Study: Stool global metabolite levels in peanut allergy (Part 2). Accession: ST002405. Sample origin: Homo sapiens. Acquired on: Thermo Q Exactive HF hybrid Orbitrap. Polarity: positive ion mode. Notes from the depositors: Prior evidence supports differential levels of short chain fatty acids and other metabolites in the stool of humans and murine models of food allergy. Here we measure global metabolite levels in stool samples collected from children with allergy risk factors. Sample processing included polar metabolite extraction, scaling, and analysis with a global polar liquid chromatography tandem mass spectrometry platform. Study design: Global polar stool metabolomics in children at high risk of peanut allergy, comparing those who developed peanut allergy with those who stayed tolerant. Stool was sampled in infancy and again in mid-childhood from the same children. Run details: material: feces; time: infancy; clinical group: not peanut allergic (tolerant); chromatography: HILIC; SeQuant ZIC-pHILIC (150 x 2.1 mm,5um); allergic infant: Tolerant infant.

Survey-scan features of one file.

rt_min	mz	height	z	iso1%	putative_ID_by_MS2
10.29	130.050	7.8e5	-	-
10.32	168.077	5.4e6	1	3
10.32	150.076	2.6e6	1	2
10.32	226.069	7.1e5	1	7
10.34	131.046	1.3e6	1	2
10.38	140.034	4.6e6	1	3
10.41	247.129	1.9e6	1	3
10.43	114.092	1.4e6	1	3
10.43	189.124	1.1e6	1	3
10.43	234.078	9.8e5	-	-
10.43	213.099	6.8e5	1	7
10.47	164.092	2.0e6	1	2
10.47	176.092	9.2e5	1	4
10.56	231.146	1.4e6	1	4
10.56	224.077	1.1e6	1	4	C7H14NO7+
10.62	104.071	8.0e7	1	5
10.62	86.061	2.2e6	1	3
10.66	132.102	1.0e6	-	-
10.71	240.087	6.7e6	1	4	C11H14NO5+
10.71	174.088	2.1e6	1	2
10.77	162.113	3.3e6	1	3
10.77	150.059	8.0e5	1	3
10.79	235.181	2.5e6	-	-	C14H23N2O+
10.79	144.983	7.1e5	-	-
10.79	146.082	6.2e5	1	4
10.84	234.077	8.3e5	1	6
10.84	118.087	7.2e5	-	-
10.86	89.108	2.2e6	1	2
10.86	102.056	1.9e6	1	2
10.86	203.053	9.6e5	-	-
10.88	120.066	3.2e7	1	3
10.88	125.076	8.9e6	-	-
10.88	74.061	7.1e5	-	-
10.90	132.104	1.8e6	-	-
10.92	156.077	1.7e7	1	2
10.92	165.088	1.6e7	-	-
10.99	132.048	3.6e6	-	-
11.02	132.104	1.1e7	3	16
11.02	131.718	1.0e6	-	-
11.02	132.438	1.0e6	-	-
